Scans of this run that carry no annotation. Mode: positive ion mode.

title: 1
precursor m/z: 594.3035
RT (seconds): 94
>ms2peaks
594.3067 Th, 100
592.3390 Th, 50
577.3702 Th, 27
533.2631 Th, 27
556.4383 Th, 7
534.2842 Th, 7
104.1067 Th, 5
478.2597 Th, 5
475.2089 Th, 4
449.1902 Th, 3
437.1924 Th, 2
592.4508 Th, 2
409.2723 Th, 2
371.2250 Th, 2
535.2546 Th, 1
184.0724 Th, 1
574.4579 Th, 1
411.2930 Th, 1
198.9655 Th, 1
387.2852 Th, 1
552.3002 Th, 1

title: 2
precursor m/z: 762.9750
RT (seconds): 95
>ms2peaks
594.3069 Th, 100
592.3388 Th, 24
533.2615 Th, 14
534.2889 Th, 14
478.2580 Th, 12
577.3694 Th, 10
104.1068 Th, 6
478.3324 Th, 6
449.1942 Th, 5
594.3673 Th, 5
535.2670 Th, 5
556.4479 Th, 4
437.1962 Th, 4
475.2184 Th, 3
467.2097 Th, 3
496.3388 Th, 3
371.2280 Th, 3
216.9789 Th, 2
184.0744 Th, 2
552.2959 Th, 2
762.9753 Th, 2
240.1001 Th, 2

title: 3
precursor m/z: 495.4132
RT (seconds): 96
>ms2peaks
184.0726 Th, 100
478.3289 Th, 33
104.1065 Th, 13
124.9989 Th, 5
313.2734 Th, 5
86.0964 Th, 2
258.1089 Th, 2
478.2142 Th, 2

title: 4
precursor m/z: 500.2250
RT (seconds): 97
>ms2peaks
184.0730 Th, 100
186.0772 Th, 100
481.3377 Th, 79
185.0760 Th, 67
482.3380 Th, 38
187.0800 Th, 29
496.3379 Th, 16
443.2773 Th, 12
497.3434 Th, 12
315.2803 Th, 11
316.2832 Th, 10
497.7664 Th, 9
104.1086 Th, 8
124.9992 Th, 8
314.2757 Th, 8
105.1090 Th, 7
478.3269 Th, 6
480.3257 Th, 6
127.0021 Th, 6
188.0827 Th, 5
444.2793 Th, 5
479.3280 Th, 5

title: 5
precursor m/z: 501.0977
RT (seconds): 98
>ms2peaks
499.3488 Th, 100
186.0771 Th, 33
482.3329 Th, 23
184.0721 Th, 19
185.0749 Th, 19
442.2750 Th, 18
187.0799 Th, 14
496.3398 Th, 12
498.7667 Th, 8
497.3383 Th, 8
483.3409 Th, 8
482.3532 Th, 7
499.3863 Th, 5
443.2767 Th, 5
188.0813 Th, 5
484.3464 Th, 4
457.2321 Th, 4
481.3240 Th, 4
317.2852 Th, 3
313.2655 Th, 3
398.2498 Th, 3
117.0893 Th, 2

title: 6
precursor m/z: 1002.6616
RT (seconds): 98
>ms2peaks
991.6714 Th, 100
496.3386 Th, 30
992.6740 Th, 29
1002.6614 Th, 18
518.3199 Th, 16
497.3416 Th, 5
459.2478 Th, 3
478.3309 Th, 2

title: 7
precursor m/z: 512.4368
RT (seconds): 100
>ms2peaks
327.2011 Th, 100
133.0854 Th, 23
498.3455 Th, 19
495.3877 Th, 18
177.1112 Th, 11
89.0603 Th, 9
184.0726 Th, 6
283.1752 Th, 4
480.3379 Th, 3
221.1368 Th, 3
185.0759 Th, 3
239.1481 Th, 3
186.0765 Th, 2

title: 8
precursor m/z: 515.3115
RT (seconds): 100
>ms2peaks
515.3127 Th, 100
512.4147 Th, 56
478.3284 Th, 37
104.1068 Th, 29
327.2008 Th, 26
313.2729 Th, 11
449.1967 Th, 9
495.3882 Th, 7
478.2586 Th, 7
485.7768 Th, 6
240.0986 Th, 4
475.2130 Th, 4
184.0721 Th, 4
419.2540 Th, 3
496.3430 Th, 3
437.1979 Th, 3
479.3308 Th, 3
198.9663 Th, 3
467.2087 Th, 3
334.9583 Th, 3
86.0967 Th, 2
419.1859 Th, 2
133.0848 Th, 2
162.9462 Th, 2
177.1118 Th, 2
479.2569 Th, 2
180.9563 Th, 2
216.9772 Th, 2

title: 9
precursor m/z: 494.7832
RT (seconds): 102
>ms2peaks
478.3272 Th, 100
184.0724 Th, 15
461.1844 Th, 9
419.2528 Th, 5
436.1707 Th, 4
433.1478 Th, 3
450.1978 Th, 2
104.1087 Th, 2
449.1887 Th, 2
435.1660 Th, 2

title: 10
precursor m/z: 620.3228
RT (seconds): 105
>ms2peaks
620.3221 Th, 100
184.0731 Th, 75
522.3539 Th, 35
504.3432 Th, 19
560.3005 Th, 12
504.2741 Th, 8
124.9994 Th, 7
339.2871 Th, 6
475.2096 Th, 4
445.2730 Th, 3
339.2201 Th, 3
501.2277 Th, 3
104.1065 Th, 3
445.2007 Th, 2
258.1121 Th, 2

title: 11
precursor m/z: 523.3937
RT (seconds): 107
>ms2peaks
184.0738 Th, 100
505.3496 Th, 58
185.0767 Th, 34
104.1082 Th, 21
125.0002 Th, 7
105.1111 Th, 6
340.2935 Th, 6
521.6897 Th, 6
86.0978 Th, 4
429.3182 Th, 3
446.2753 Th, 3
258.1101 Th, 3

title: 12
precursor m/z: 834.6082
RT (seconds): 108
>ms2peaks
834.6149 Th, 100
746.5628 Th, 53
635.3839 Th, 10
547.3306 Th, 8
133.0855 Th, 3
177.1106 Th, 2
817.5850 Th, 1

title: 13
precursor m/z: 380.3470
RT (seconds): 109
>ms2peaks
195.1218 Th, 100
363.3088 Th, 39
133.0857 Th, 19
89.0601 Th, 12
177.1109 Th, 7
151.0952 Th, 5
322.2721 Th, 2

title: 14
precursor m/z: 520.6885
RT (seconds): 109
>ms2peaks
339.2906 Th, 100
480.3080 Th, 88
184.0728 Th, 69
462.2951 Th, 31
426.3569 Th, 30
480.3408 Th, 17
104.1072 Th, 13
502.3297 Th, 10
308.2948 Th, 9
125.0001 Th, 8
419.2559 Th, 7
461.2552 Th, 6
518.7007 Th, 4
337.2641 Th, 3
518.3162 Th, 3
258.1086 Th, 3
363.3088 Th, 3
496.3419 Th, 3
265.2512 Th, 3
181.0286 Th, 2
86.0973 Th, 2

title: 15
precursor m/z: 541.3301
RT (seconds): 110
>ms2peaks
524.3614 Th, 100
184.0730 Th, 19
525.3597 Th, 10
504.3431 Th, 10
520.3401 Th, 9
506.3467 Th, 9
104.1063 Th, 9
185.0756 Th, 6
186.0766 Th, 5
475.2120 Th, 4
339.2883 Th, 3
541.3264 Th, 3
522.3499 Th, 2
501.2270 Th, 2
523.3551 Th, 2

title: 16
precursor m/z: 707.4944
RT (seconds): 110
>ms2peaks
707.4910 Th, 100
658.5082 Th, 47
459.2801 Th, 11
641.4813 Th, 1
560.3047 Th, 1
177.1114 Th, 1
133.0846 Th, 1

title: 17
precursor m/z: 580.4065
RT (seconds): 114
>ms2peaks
522.3552 Th, 100
548.3699 Th, 53
184.0727 Th, 33
580.4077 Th, 9
504.3445 Th, 5
530.3625 Th, 4
548.3123 Th, 4

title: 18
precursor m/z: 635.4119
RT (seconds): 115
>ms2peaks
635.4142 Th, 100
614.4838 Th, 62
415.2556 Th, 21
597.4600 Th, 2
133.0859 Th, 2
177.1122 Th, 2
614.1854 Th, 2
618.1860 Th, 2

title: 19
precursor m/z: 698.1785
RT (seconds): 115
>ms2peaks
635.4133 Th, 100
656.1686 Th, 64
698.1797 Th, 31
614.4830 Th, 10
594.1669 Th, 7
521.1435 Th, 7
638.1542 Th, 4
626.1591 Th, 3
184.0729 Th, 2
635.4838 Th, 2

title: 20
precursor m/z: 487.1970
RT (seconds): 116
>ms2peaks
487.1986 Th, 100
219.0509 Th, 14
353.1274 Th, 3
385.1470 Th, 2
157.0581 Th, 1

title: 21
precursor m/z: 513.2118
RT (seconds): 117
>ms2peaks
457.1510 Th, 100
513.2139 Th, 37
487.2012 Th, 16
184.0726 Th, 10
186.0778 Th, 5
185.0748 Th, 4
487.3584 Th, 3
353.1275 Th, 2

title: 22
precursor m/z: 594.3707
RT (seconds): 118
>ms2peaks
594.3713 Th, 100
591.3858 Th, 91
184.0727 Th, 24
535.2775 Th, 9
575.4116 Th, 5
534.2938 Th, 2

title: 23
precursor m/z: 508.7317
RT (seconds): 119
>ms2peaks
482.3603 Th, 100
504.3415 Th, 90
445.2682 Th, 72
283.1757 Th, 8
480.3355 Th, 4
465.3835 Th, 2

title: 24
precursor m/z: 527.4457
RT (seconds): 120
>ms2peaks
327.2009 Th, 100
328.2047 Th, 76
133.0852 Th, 31
510.4070 Th, 22
89.0595 Th, 14
177.1112 Th, 13
134.0884 Th, 7
509.4035 Th, 7
283.1749 Th, 5
178.1146 Th, 4
221.1384 Th, 3
239.1478 Th, 3
90.0633 Th, 3
525.7503 Th, 3
284.1761 Th, 2

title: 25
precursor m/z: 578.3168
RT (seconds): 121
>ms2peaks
532.3369 Th, 100
473.2638 Th, 96
532.3885 Th, 12
327.2879 Th, 10
146.9806 Th, 3
533.2923 Th, 2

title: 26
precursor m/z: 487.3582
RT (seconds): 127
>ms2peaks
487.3600 Th, 100
239.1487 Th, 11
438.3789 Th, 10
421.3506 Th, 6
485.8033 Th, 1
177.1118 Th, 1
133.0851 Th, 1
235.1083 Th, 1
195.1212 Th, 1

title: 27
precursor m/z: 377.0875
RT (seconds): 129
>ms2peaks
377.0889 Th, 100
321.0293 Th, 48
147.0187 Th, 39
195.1236 Th, 17
165.0306 Th, 15
274.9671 Th, 13
175.0164 Th, 12
292.9817 Th, 12
117.0139 Th, 9
245.0101 Th, 7
223.0492 Th, 6
119.0247 Th, 6
317.1977 Th, 5
133.0915 Th, 2
89.0591 Th, 1

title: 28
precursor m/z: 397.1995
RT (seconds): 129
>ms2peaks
195.1221 Th, 100
377.3237 Th, 71
394.3524 Th, 40
119.0850 Th, 18
352.3215 Th, 11
397.1967 Th, 9
133.0856 Th, 6
377.2655 Th, 5
177.1105 Th, 4
263.1259 Th, 4
133.0618 Th, 4
377.0884 Th, 3
335.3017 Th, 2

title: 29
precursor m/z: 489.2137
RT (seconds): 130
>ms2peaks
377.0913 Th, 100
482.4044 Th, 83
489.2160 Th, 66
283.1753 Th, 60
433.1541 Th, 52
321.0290 Th, 43
147.0205 Th, 18
465.3759 Th, 17
165.0310 Th, 8
175.0154 Th, 5
177.1109 Th, 4
133.0853 Th, 3
239.1483 Th, 3
241.0618 Th, 3
254.9797 Th, 2

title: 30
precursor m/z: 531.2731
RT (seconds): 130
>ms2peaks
531.2741 Th, 100
119.0857 Th, 61
184.0732 Th, 44
524.3693 Th, 25
133.0641 Th, 11
397.2017 Th, 7
263.1276 Th, 5
411.1795 Th, 5
307.1159 Th, 3
506.3595 Th, 3
235.1476 Th, 3
472.2877 Th, 2
124.9989 Th, 2
243.1009 Th, 2
237.1645 Th, 1

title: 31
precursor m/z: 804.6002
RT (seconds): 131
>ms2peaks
804.6027 Th, 100
760.5765 Th, 76
547.3329 Th, 14
591.3558 Th, 11
177.1111 Th, 3
133.0852 Th, 3
787.5742 Th, 2

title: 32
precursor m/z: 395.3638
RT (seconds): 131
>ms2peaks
195.1221 Th, 100
378.3291 Th, 76
196.1250 Th, 71
352.3195 Th, 30
133.0849 Th, 28
335.2940 Th, 26
89.0591 Th, 13
134.0892 Th, 8
317.2873 Th, 7
177.1116 Th, 6
90.0626 Th, 5
133.0980 Th, 5
151.0940 Th, 5
299.2676 Th, 5
107.0727 Th, 5
161.1384 Th, 4
195.1756 Th, 4
152.0994 Th, 4
178.1123 Th, 3
352.3424 Th, 3

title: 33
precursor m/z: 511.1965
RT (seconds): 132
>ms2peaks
511.1982 Th, 100
443.3347 Th, 28
455.1352 Th, 27
459.3089 Th, 11
184.0732 Th, 5
493.3459 Th, 2
185.0746 Th, 2
333.2499 Th, 2
104.1062 Th, 1
473.1490 Th, 1
375.2609 Th, 1
378.3275 Th, 1

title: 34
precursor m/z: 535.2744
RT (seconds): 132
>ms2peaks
511.1967 Th, 100
455.1355 Th, 31
511.3571 Th, 21
535.2798 Th, 12
434.1552 Th, 11
443.3361 Th, 10
184.0730 Th, 6
459.3060 Th, 4
433.1533 Th, 4
378.0872 Th, 3
473.1510 Th, 2

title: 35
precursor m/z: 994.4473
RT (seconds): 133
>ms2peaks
553.2545 Th, 100
618.3783 Th, 44
489.2135 Th, 40
618.1782 Th, 32
506.2434 Th, 14
433.1527 Th, 13
994.4462 Th, 13
377.0911 Th, 8
546.3480 Th, 6
559.1672 Th, 5
865.2977 Th, 3
618.4860 Th, 2
500.1568 Th, 2
558.1675 Th, 2

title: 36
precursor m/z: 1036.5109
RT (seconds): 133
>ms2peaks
531.2723 Th, 100
548.2984 Th, 47
1036.5055 Th, 35
489.2154 Th, 12
547.3574 Th, 8
546.3486 Th, 8
994.4517 Th, 6
548.3578 Th, 6
397.1992 Th, 6
119.0854 Th, 5
553.2551 Th, 5
618.3781 Th, 4
433.1527 Th, 4
411.1810 Th, 4
506.2451 Th, 3
547.2669 Th, 2
377.0913 Th, 2
263.1262 Th, 2
307.1166 Th, 2

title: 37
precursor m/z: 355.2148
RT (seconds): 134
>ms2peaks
331.2157 Th, 100
313.2056 Th, 78
295.1931 Th, 18
263.2365 Th, 14
345.2295 Th, 6
245.2262 Th, 6
337.2779 Th, 4
137.1281 Th, 4
161.1294 Th, 4
121.1005 Th, 4
349.2223 Th, 4
147.1189 Th, 3
163.1440 Th, 3
95.0887 Th, 3
149.1341 Th, 3
81.0698 Th, 3
135.1151 Th, 3
55.0551 Th, 3
265.2524 Th, 2
67.0554 Th, 2
119.0832 Th, 2

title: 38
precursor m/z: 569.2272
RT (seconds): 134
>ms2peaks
569.2288 Th, 100
184.0724 Th, 93
525.3716 Th, 58
185.0753 Th, 25
124.9986 Th, 6
507.3630 Th, 6
511.1978 Th, 2

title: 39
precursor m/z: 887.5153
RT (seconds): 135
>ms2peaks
716.5497 Th, 100
399.3069 Th, 36
503.3046 Th, 23
672.5249 Th, 21
459.2840 Th, 6
177.1127 Th, 3
887.5233 Th, 3
133.0861 Th, 3
716.4325 Th, 2
699.5140 Th, 2
672.4243 Th, 2

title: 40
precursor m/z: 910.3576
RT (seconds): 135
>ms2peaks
910.3677 Th, 100
716.5513 Th, 90
399.3083 Th, 60
672.1358 Th, 51
503.3056 Th, 17
672.5261 Th, 13
610.1393 Th, 7
690.1464 Th, 6
887.5611 Th, 5
459.2791 Th, 4
887.5212 Th, 3
555.2722 Th, 3
556.2683 Th, 2
532.3359 Th, 2
850.6149 Th, 2
654.1262 Th, 2
887.3922 Th, 2
716.4548 Th, 2
533.3442 Th, 2
672.5597 Th, 2

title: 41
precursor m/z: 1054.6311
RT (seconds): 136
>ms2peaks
524.3708 Th, 100
1054.6364 Th, 19
184.0726 Th, 9
910.3685 Th, 6
672.1376 Th, 4

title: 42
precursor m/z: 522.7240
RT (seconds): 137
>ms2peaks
184.0726 Th, 100
151.0959 Th, 52
333.3003 Th, 36
504.3431 Th, 29
104.1069 Th, 17
350.3255 Th, 15
125.0002 Th, 9
86.0979 Th, 4
258.1112 Th, 3
350.3484 Th, 3
339.2869 Th, 3
350.1833 Th, 2
133.0869 Th, 2
184.8457 Th, 2

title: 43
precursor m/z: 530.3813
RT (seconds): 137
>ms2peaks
526.3778 Th, 100
530.3783 Th, 91
184.0729 Th, 35
471.3043 Th, 20
185.0766 Th, 14
341.3056 Th, 11
186.0771 Th, 8
508.3659 Th, 6
522.3583 Th, 6
347.3145 Th, 4
274.2747 Th, 4
509.1907 Th, 3

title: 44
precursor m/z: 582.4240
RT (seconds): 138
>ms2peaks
524.3712 Th, 100
562.3252 Th, 54
184.0728 Th, 41
503.2554 Th, 14
582.4231 Th, 12
531.2722 Th, 9
548.3574 Th, 7
506.3596 Th, 3
489.2890 Th, 3
546.3503 Th, 3
341.3055 Th, 2

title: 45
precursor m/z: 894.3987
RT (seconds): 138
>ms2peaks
633.4550 Th, 100
894.3971 Th, 66
656.1716 Th, 42
628.4973 Th, 25
616.1771 Th, 10
415.2574 Th, 5
591.4260 Th, 3
573.4160 Th, 2
638.1644 Th, 2

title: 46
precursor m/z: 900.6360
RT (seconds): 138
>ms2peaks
656.1671 Th, 100
894.3961 Th, 77
633.4551 Th, 54
546.3528 Th, 52
628.5018 Th, 13
840.5408 Th, 13
594.1699 Th, 9
644.3176 Th, 8
521.1420 Th, 7
616.1775 Th, 5
612.1797 Th, 3
487.2796 Th, 3
891.5898 Th, 2
737.4531 Th, 2

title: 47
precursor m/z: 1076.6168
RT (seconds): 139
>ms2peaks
546.3521 Th, 100
656.1686 Th, 25
1076.6180 Th, 20
894.3988 Th, 20
487.2823 Th, 9
633.4565 Th, 9
840.5406 Th, 8
644.3183 Th, 5
628.4971 Th, 4
737.4354 Th, 3

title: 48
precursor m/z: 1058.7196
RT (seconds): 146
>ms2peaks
1047.7346 Th, 100
1058.7227 Th, 43
1048.7358 Th, 32
524.3704 Th, 26
546.3524 Th, 14
545.4013 Th, 6
525.3749 Th, 4
487.2787 Th, 2

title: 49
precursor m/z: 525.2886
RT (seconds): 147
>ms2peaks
184.0735 Th, 100
507.3643 Th, 92
185.0764 Th, 45
104.1080 Th, 26
342.3088 Th, 11
105.1112 Th, 10
125.0002 Th, 10
523.6983 Th, 9
86.0978 Th, 6
448.2910 Th, 5
258.1102 Th, 4
341.3052 Th, 3
506.3602 Th, 3
259.1130 Th, 2
166.0625 Th, 2

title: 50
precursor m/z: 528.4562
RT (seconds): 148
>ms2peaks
526.3756 Th, 100
184.0728 Th, 42
185.0757 Th, 22
508.3652 Th, 21
186.0775 Th, 19
510.3731 Th, 9
343.3093 Th, 4
187.0806 Th, 4
124.9998 Th, 3

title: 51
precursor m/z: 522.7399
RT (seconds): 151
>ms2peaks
496.4193 Th, 100
184.0723 Th, 62
283.1746 Th, 53
496.3386 Th, 24
479.3937 Th, 23
504.3447 Th, 13
104.1067 Th, 7
477.2305 Th, 7
506.3620 Th, 5
177.1118 Th, 4
478.3321 Th, 4
124.9998 Th, 4
133.0860 Th, 4
495.2319 Th, 3
239.1500 Th, 3

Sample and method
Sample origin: Mus musculus
Material: plasma
Treatment: maternal control diet plus BPA
Time: 10 months
Title: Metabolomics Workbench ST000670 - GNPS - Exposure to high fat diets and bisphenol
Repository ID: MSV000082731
